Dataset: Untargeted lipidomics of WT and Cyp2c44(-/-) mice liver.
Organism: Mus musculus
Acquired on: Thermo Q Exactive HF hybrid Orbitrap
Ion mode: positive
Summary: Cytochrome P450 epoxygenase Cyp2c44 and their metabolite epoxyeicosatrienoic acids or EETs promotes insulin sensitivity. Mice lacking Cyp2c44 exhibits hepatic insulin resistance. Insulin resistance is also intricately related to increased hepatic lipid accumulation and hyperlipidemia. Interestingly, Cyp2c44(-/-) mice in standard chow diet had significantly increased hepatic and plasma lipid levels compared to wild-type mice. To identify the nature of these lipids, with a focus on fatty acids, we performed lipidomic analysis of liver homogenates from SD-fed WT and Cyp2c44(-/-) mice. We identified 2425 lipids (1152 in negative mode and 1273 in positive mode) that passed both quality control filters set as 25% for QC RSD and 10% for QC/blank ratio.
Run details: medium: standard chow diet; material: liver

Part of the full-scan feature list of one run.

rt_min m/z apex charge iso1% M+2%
1.49 350.2171 5.2e6 1 18 -
1.49 315.1802 5.1e6 - - -
1.49 353.1568 3.4e6 - - -
1.49 329.1584 2.7e6 - - -
1.49 395.1675 2.6e6 - - -
1.49 308.1702 2.4e6 - - -
1.49 409.1830 2.4e6 - - -
1.49 324.2015 2.2e6 - - -
1.49 365.1569 2.1e6 - - -
1.49 234.1336 2.0e6 - - -
1.49 264.1804 1.7e6 - - -
1.49 360.1650 1.7e6 - - -
1.49 307.1151 1.6e6 - - -
1.49 304.1390 1.4e6 - - -
1.49 467.2245 1.4e6 - - -
1.49 415.1941 1.4e6 - - -
1.49 357.1519 1.3e6 - - -
1.49 305.1354 1.2e6 - - -
1.49 271.1167 1.2e6 - - -
1.49 333.1908 1.1e6 - - -
1.49 220.1180 1.1e6 - - -
1.49 259.1176 1.1e6 - - -
1.49 359.1692 1.1e6 - - -
1.49 469.2036 1.0e6 - - -
1.49 338.1806 9.7e5 - - -
1.49 347.2062 9.0e5 - - -
1.49 351.1207 8.9e5 - - -
1.51 320.1703 9.0e6 1 14 -
1.51 257.1382 6.5e6 1 14 -
1.51 230.1387 6.4e6 - - -
1.51 248.1492 5.5e6 - - -
1.51 225.1121 5.5e6 - - -
1.51 390.2484 5.4e6 1 21 -
1.51 350.1807 5.2e6 - - -
1.51 381.1882 5.0e6 - - -
1.51 288.1442 4.9e6 - - -
1.51 362.1807 4.8e6 - - -
1.51 420.2226 4.4e6 - - -
1.51 318.1549 4.3e6 - - -
1.51 243.1227 4.1e6 - - -
1.51 399.1992 4.0e6 - - -
1.51 338.2171 3.7e6 - - -
1.51 245.1383 3.7e6 - - -
1.51 258.1337 3.5e6 - - -
1.51 281.1376 3.3e6 - - -
1.51 287.1487 3.2e6 - - -
1.51 344.1695 3.2e6 - - -
1.51 352.1963 3.0e6 - - -
1.51 330.1543 2.9e6 - - -
1.51 418.2070 2.9e6 - - -
1.51 232.1543 2.9e6 - - -
1.51 300.1440 2.8e6 - - -
1.51 533.3250 2.7e6 - - -
1.51 394.2070 2.6e6 - - -
1.51 395.2039 2.5e6 - - -
1.51 327.1419 2.5e6 - - -
1.51 453.2090 2.3e6 - - -
1.51 306.1545 2.3e6 - - -
1.51 237.1120 2.1e6 - - -
1.51 373.2217 2.0e6 - - -
1.51 291.1799 1.9e6 - - -
1.51 201.1118 1.8e6 - - -
1.51 380.1912 1.8e6 - - -
1.51 264.1441 1.8e6 - - -
1.51 221.1171 1.5e6 - - -
1.51 415.1722 1.3e6 - - -
1.51 383.1465 1.3e6 - - -
1.51 266.1597 1.3e6 - - -
1.51 294.1910 1.3e6 - - -
1.51 323.0891 1.3e6 - - -
1.51 425.1570 1.1e6 - - -
1.51 455.1677 1.1e6 - - -
1.51 359.1467 1.1e6 - - -
1.51 249.1097 1.1e6 - - -
1.51 412.2542 1.0e6 - - -
1.51 244.1180 1.0e6 - - -
1.51 469.1832 1.0e6 - - -
1.51 397.1256 1.0e6 - - -
1.51 421.1830 9.9e5 - - -
1.51 207.1014 9.9e5 - - -
1.51 483.2193 9.6e5 - - -
1.51 385.1618 9.0e5 - - -
1.52 251.1273 3.7e6 - - -
1.52 242.1386 3.2e6 - - -
1.52 339.1205 3.1e6 - - -
1.52 366.2119 3.0e6 - - -
1.52 367.1728 2.6e6 - - -
1.52 280.1753 2.4e6 - - -
1.52 411.1989 2.4e6 - - -
1.52 397.1619 2.2e6 - - -
1.52 413.2155 2.0e6 - - -
1.52 256.1179 1.6e6 - - -
1.52 471.2194 1.6e6 - - -
1.52 273.1333 1.6e6 - - -
1.52 316.1391 1.5e6 - - -
1.52 408.2587 1.5e6 - - -
1.52 317.1596 1.4e6 - - -
1.52 218.1387 1.2e6 - - -
1.52 270.1334 1.1e6 - - -
1.52 536.2706 1.1e6 - - -
